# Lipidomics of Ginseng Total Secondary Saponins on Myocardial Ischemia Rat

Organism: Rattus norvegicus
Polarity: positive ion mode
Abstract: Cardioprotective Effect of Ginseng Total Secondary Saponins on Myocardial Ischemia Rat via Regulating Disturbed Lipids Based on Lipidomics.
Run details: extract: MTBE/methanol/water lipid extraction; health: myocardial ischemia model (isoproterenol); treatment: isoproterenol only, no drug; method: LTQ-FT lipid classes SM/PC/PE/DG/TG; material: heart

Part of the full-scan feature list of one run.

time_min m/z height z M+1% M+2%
3.33 724.568 5.6e3 - - -
3.44 809.621 9.6e3 - - -
4.49 816.583 1.8e3 - - -
4.62 928.665 1.4e3 - - -
4.92 696.537 2.9e3 - - -
5.20 809.622 2.2e3 - - -
5.23 793.598 1.8e3 - - -
5.65 793.597 2.2e3 - - -
5.65 809.622 1.7e3 - - -
5.74 752.250 2.1e3 - - -
5.76 928.664 1.9e3 - - -
5.85 820.238 2.1e3 - - -
5.89 928.665 1.7e3 - - -
6.05 793.598 1.8e3 - - -
6.16 720.223 2.6e3 - - -
6.21 788.211 2.3e3 - - -
6.42 465.345 2.5e3 - - -
6.47 590.238 1.5e3 - - -
6.49 402.322 2.3e3 - - -
6.51 680.316 7.3e3 - - -
6.51 685.271 5.0e3 - - -
6.58 703.500 2.4e3 - - -
6.63 647.233 6.3e3 - - -
6.63 793.598 5.4e3 - - -
6.63 816.583 3.1e3 - - -
6.65 696.537 6.8e3 - - -
6.72 440.337 4.0e3 - - -
6.72 837.654 2.1e3 - - -
6.86 647.233 6.7e3 - - -
6.86 810.625 3.2e3 - - -
6.86 428.337 1.8e3 - - -
6.86 590.237 1.7e3 - - -
6.91 681.518 1.8e3 - - -
6.95 474.306 7.6e3 - - -
6.95 495.235 3.2e3 - - -
6.96 564.305 3.5e3 - - -
6.98 680.514 9.3e3 - - -
6.98 476.277 7.7e3 - - -
6.98 809.622 5.9e3 - - -
6.98 697.541 2.5e3 - - -
7.02 927.661 6.9e3 1 67 -
7.13 665.266 4.8e3 - - -
7.17 416.337 5.1e3 - - -
7.17 603.292 4.4e3 - - -
7.18 544.264 6.7e3 - - -
7.20 592.264 8.5e3 - - -
7.21 452.277 4.9e3 - - -
7.28 597.303 6.5e3 - - -
7.30 619.285 6.2e3 - - -
7.30 603.292 5.8e3 - - -
7.36 478.322 7.1e3 - - -
7.36 494.313 3.5e3 - - -
7.57 520.300 9.4e3 - - -
7.76 502.273 9.6e3 - - -
7.92 680.513 6.8e3 - - -
8.06 496.303 7.9e3 - - -
8.06 496.294 7.8e3 - - -
8.55 544.339 7.9e3 - - -
8.60 530.310 6.1e3 - - -
8.66 685.233 5.0e3 - - -
8.69 496.340 6.2e3 - - -
8.69 544.339 5.5e3 - - -
8.71 502.293 6.7e3 - - -
8.71 520.340 5.2e3 - - -
8.79 411.287 5.3e3 - - -
8.79 496.340 3.4e3 - - -
8.81 466.329 9.3e3 - - -
8.81 713.198 9.2e3 - - -
8.81 440.373 7.6e3 - - -
8.82 927.661 9.1e3 - - -
8.84 536.371 2.9e3 - - -
8.91 828.442 3.3e3 - - -
8.92 550.367 5.2e3 - - -
8.95 809.622 8.2e3 - - -
8.95 494.324 6.8e3 - - -
8.95 603.269 4.9e3 - - -
9.45 793.599 8.7e3 - - -
9.45 485.264 8.6e3 - - -
9.52 442.389 7.6e3 - - -
9.57 466.329 7.7e3 - - -
9.60 502.293 4.1e3 - - -
9.62 713.510 8.9e3 - - -
9.66 560.368 6.2e3 - - -
9.66 810.624 5.4e3 - - -
9.66 468.405 4.5e3 - - -
9.88 439.282 9.0e3 - - -
9.99 441.188 4.4e3 - - -
10.09 487.279 5.1e3 - - -
10.11 681.518 2.6e3 - - -
10.14 532.337 5.7e3 - - -
10.23 810.625 6.5e3 - - -
10.47 482.324 9.5e3 - - -
10.60 588.409 4.9e3 - - -
10.61 404.236 9.0e3 - - -
10.61 524.371 8.3e3 - - -
10.61 482.324 6.9e3 - - -
10.61 590.237 4.9e3 - - -
10.64 955.599 9.3e3 - - -
10.64 413.266 5.1e3 - - -
10.66 535.351 9.1e3 - - -
